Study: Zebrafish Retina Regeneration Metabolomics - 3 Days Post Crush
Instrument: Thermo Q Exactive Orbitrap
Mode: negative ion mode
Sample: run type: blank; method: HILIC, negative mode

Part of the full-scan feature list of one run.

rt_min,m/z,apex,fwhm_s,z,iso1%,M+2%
3.78,280.757,5.6e4,45,-,-,-
3.78,282.753,3.9e4,44,-,-,-
3.78,141.055,3.8e4,45,-,-,-
3.78,167.034,3.1e4,5,-,-,-
3.78,275.762,3.1e4,17,-,-,-
3.78,144.019,2.8e4,8,-,-,-
3.80,174.886,4.2e4,19,-,-,-
3.80,141.019,3.7e4,47,-,-,-
3.81,230.900,4.9e4,40,-,-,-
3.81,247.908,4.4e4,30,-,-,-
3.81,189.949,3.6e4,26,-,-,-
3.83,329.922,7.0e4,82,-,-,-
3.83,248.910,4.1e4,29,-,-,-
3.83,169.885,2.5e4,5,-,-,-
3.85,222.842,7.3e4,60,-,-,-
3.85,214.836,5.5e4,61,-,-,-
3.85,68.013,4.6e4,132,-,-,-
3.85,301.863,3.8e4,14,-,-,-
3.85,179.070,3.4e4,10,-,-,-
3.85,216.876,3.3e4,19,-,-,-
3.85,279.756,3.1e4,15,-,-,-
3.85,158.071,2.8e4,14,-,-,-
3.87,114.982,5.4e4,43,-,-,-
3.87,122.893,3.3e4,20,-,-,-
3.87,213.149,2.8e4,10,-,-,-
3.88,222.850,1.4e5,98,-,-,-
3.88,244.916,5.9e4,50,-,-,-
3.88,127.872,3.0e4,7,-,-,-
3.90,241.084,4.9e4,53,-,-,-
3.90,164.045,4.5e4,138,-,-,-
3.90,324.762,4.2e4,53,-,-,-
3.90,159.868,3.3e4,7,-,-,-
3.90,158.958,2.8e4,10,-,-,-
3.92,276.931,7.0e4,131,-,-,-
3.92,338.715,5.6e4,53,-,-,-
3.92,170.828,3.9e4,48,-,-,-
3.94,96.921,1.4e5,110,-,-,-
3.94,219.800,4.9e4,64,-,-,-
3.94,74.960,4.4e4,59,-,-,-
3.94,234.894,3.8e4,17,-,-,-
3.95,258.921,5.2e4,138,-,-,-
3.95,241.910,3.0e4,14,-,-,-
3.95,157.012,2.5e4,10,-,-,-
3.97,193.853,6.0e4,140,-,-,-
3.97,232.897,6.0e4,37,-,-,-
3.97,156.924,5.3e4,71,-,-,-
3.97,304.872,3.9e4,21,-,-,-
3.97,193.099,3.6e4,10,-,-,-
3.97,386.715,3.3e4,8,-,-,-
3.97,385.873,3.2e4,19,-,-,-
3.99,222.798,7.4e4,52,-,-,-
3.99,209.881,7.2e4,60,-,-,-
3.99,340.712,4.4e4,49,-,-,-
3.99,276.978,4.1e4,62,-,-,-
3.99,135.912,3.4e4,22,-,-,-
3.99,168.835,3.2e4,7,-,-,-
4.01,272.795,7.7e4,53,-,-,-
4.01,175.920,4.1e4,26,-,-,-
4.02,212.886,6.5e4,40,-,-,-
4.02,122.023,5.3e4,18,-,-,-
4.02,171.138,4.9e4,125,-,-,-
4.02,255.233,4.4e4,95,-,-,-
4.02,174.969,4.0e4,101,-,-,-
4.04,328.756,6.2e4,45,-,-,-
4.04,211.010,4.1e4,23,-,-,-
4.04,239.059,3.8e4,37,-,-,-
4.04,290.856,3.5e4,10,-,-,-
4.04,187.952,3.3e4,15,-,-,-
4.04,209.013,3.0e4,10,-,-,-
4.04,330.754,2.7e4,7,-,-,-
4.04,188.951,2.6e4,9,-,-,-
4.04,221.797,2.4e4,8,-,-,-
4.06,185.117,6.5e4,131,-,-,-
4.06,130.995,4.9e4,34,-,-,-
4.06,173.045,3.8e4,25,-,-,-
4.06,258.837,3.6e4,27,-,-,-
4.06,314.905,3.6e4,10,-,-,-
4.06,269.212,3.2e4,46,-,-,-
4.06,162.086,3.1e4,14,-,-,-
4.06,169.885,2.7e4,10,-,-,-
4.06,270.845,2.6e4,7,-,-,-
4.08,219.175,1.1e5,109,-,-,-
4.08,211.878,5.6e4,63,-,-,-
4.08,220.844,4.3e4,83,-,-,-
4.08,132.919,3.4e4,24,-,-,-
4.08,212.005,3.1e4,18,-,-,-
4.09,225.019,4.0e4,25,-,-,-
4.09,116.979,3.9e4,39,-,-,-
4.09,210.008,2.7e4,16,-,-,-
4.11,326.759,7.5e4,57,-,-,-
4.11,122.023,5.3e4,4,-,-,-
4.11,196.994,4.0e4,24,-,-,-
4.11,222.902,3.5e4,29,-,-,-
4.11,191.928,3.1e4,9,-,-,-
4.11,201.112,2.9e4,6,-,-,-
4.13,142.981,1.1e5,72,-,-,-
4.13,235.918,5.7e4,70,-,-,-
4.13,214.883,4.1e4,51,-,-,-
4.13,191.107,3.2e4,5,-,-,-
4.13,99.924,2.8e4,9,-,-,-
4.13,248.887,2.6e4,9,-,-,-
4.15,131.990,1.0e5,48,-,-,-
4.15,182.856,3.4e4,14,-,-,-
4.15,290.883,2.7e4,14,-,-,-
4.16,132.945,4.3e4,67,-,-,-
4.16,186.873,2.9e4,35,-,-,-
4.16,273.891,2.8e4,14,-,-,-
4.18,119.016,4.9e4,67,-,-,-
4.18,339.200,3.1e4,16,-,-,-
4.18,194.923,2.9e4,15,-,-,-
4.18,199.926,2.2e4,8,-,-,-
4.20,299.866,1.1e5,46,-,-,-
4.20,288.769,4.6e4,23,-,-,-
4.20,227.016,3.9e4,35,-,-,-
4.20,255.815,3.3e4,9,-,-,-
4.20,230.999,3.1e4,9,-,-,-
4.20,164.840,3.1e4,18,-,-,-
4.20,176.858,2.9e4,16,-,-,-
4.20,144.019,2.8e4,14,-,-,-
4.22,297.869,9.0e4,54,-,-,-
4.22,312.908,6.5e4,35,-,-,-
4.22,257.812,3.5e4,46,-,-,-
4.22,292.865,3.3e4,15,-,-,-
4.22,106.927,2.9e4,27,-,-,-
4.22,84.989,2.9e4,36,-,-,-
4.22,240.855,2.7e4,14,-,-,-
4.22,330.156,2.6e4,13,-,-,-
4.23,165.021,1.3e5,80,-,-,-
4.23,282.778,1.1e5,24,-,-,-
4.23,215.005,7.3e4,9,-,-,-
4.23,141.984,6.9e4,73,-,-,-
4.23,320.827,2.6e4,13,-,-,-
4.25,110.899,4.5e4,31,-,-,-
4.25,275.036,4.4e4,43,-,-,-
4.25,119.985,3.2e4,25,-,-,-
4.25,244.787,3.1e4,19,-,-,-
4.25,248.921,3.0e4,10,-,-,-
4.25,418.663,2.7e4,5,-,-,-
4.27,228.813,9.0e4,36,-,-,-
4.27,112.895,6.2e4,35,-,-,-
4.27,174.955,5.2e4,27,-,-,-
4.27,358.707,4.9e4,20,-,-,-
4.27,360.705,4.4e4,14,-,-,-
4.27,199.133,4.2e4,59,-,-,-
4.27,112.896,3.6e4,21,-,-,-
4.27,167.034,3.4e4,57,-,-,-
4.29,300.749,9.5e4,18,-,-,-
4.29,141.967,7.9e4,52,-,-,-
4.29,179.092,6.2e4,94,-,-,-
4.29,342.733,6.2e4,29,-,-,-
4.29,178.833,5.6e4,92,-,-,-
4.29,240.793,5.4e4,27,-,-,-
4.29,298.752,5.2e4,20,-,-,-
4.29,135.920,4.9e4,35,-,-,-
4.29,340.736,4.1e4,12,-,-,-
4.29,188.951,2.3e4,7,-,-,-
4.30,175.000,8.3e4,66,-,-,-
4.30,242.790,8.2e4,13,-,-,-
4.30,184.831,4.9e4,29,-,-,-
4.30,127.869,4.8e4,115,-,-,-
4.30,142.982,4.2e4,29,-,-,-
4.30,267.848,3.7e4,10,-,-,-
4.30,142.974,3.3e4,17,-,-,-
4.30,191.928,2.9e4,16,-,-,-
4.30,248.887,2.5e4,6,-,-,-
4.32,286.772,1.4e5,22,-,-,-
4.32,224.819,1.4e5,36,-,-,-
4.32,118.929,1.0e5,35,-,-,-
4.32,302.746,6.5e4,18,-,-,-
4.32,344.730,4.9e4,23,-,-,-
4.32,146.996,3.6e4,16,-,-,-
4.32,179.909,3.6e4,53,-,-,-
4.32,116.034,2.9e4,5,-,-,-
4.32,230.810,2.9e4,9,-,-,-
4.34,162.086,3.3e4,41,-,-,-
4.36,180.859,1.1e5,58,-,-,-
4.36,174.860,6.6e4,47,-,-,-
4.36,182.856,3.6e4,9,-,-,-
4.36,301.863,3.3e4,14,-,-,-
4.36,168.029,2.3e4,16,-,-,-
4.37,164.831,7.5e4,95,-,-,-
4.37,170.854,6.7e4,40,-,-,-
4.37,211.133,5.5e4,138,-,-,-
4.37,179.859,4.8e4,50,-,-,-
4.37,182.861,4.6e4,62,-,-,-
4.37,182.834,4.6e4,26,-,-,-
4.37,318.848,3.7e4,41,-,-,-
4.37,162.860,3.3e4,15,-,-,-
4.37,188.941,3.3e4,18,-,-,-
4.39,155.001,1.2e5,68,-,-,-
4.39,178.858,6.8e4,54,-,-,-
4.39,174.955,6.0e4,7,-,-,-
4.39,238.978,4.1e4,29,-,-,-
4.39,209.013,3.8e4,13,-,-,-
4.39,224.024,3.8e4,8,-,-,-
4.39,176.858,3.6e4,29,-,-,-
4.39,325.862,3.0e4,13,-,-,-
4.41,304.872,3.6e4,22,-,-,-
4.41,148.050,2.9e4,25,-,-,-
4.42,320.846,4.7e4,18,-,-,-
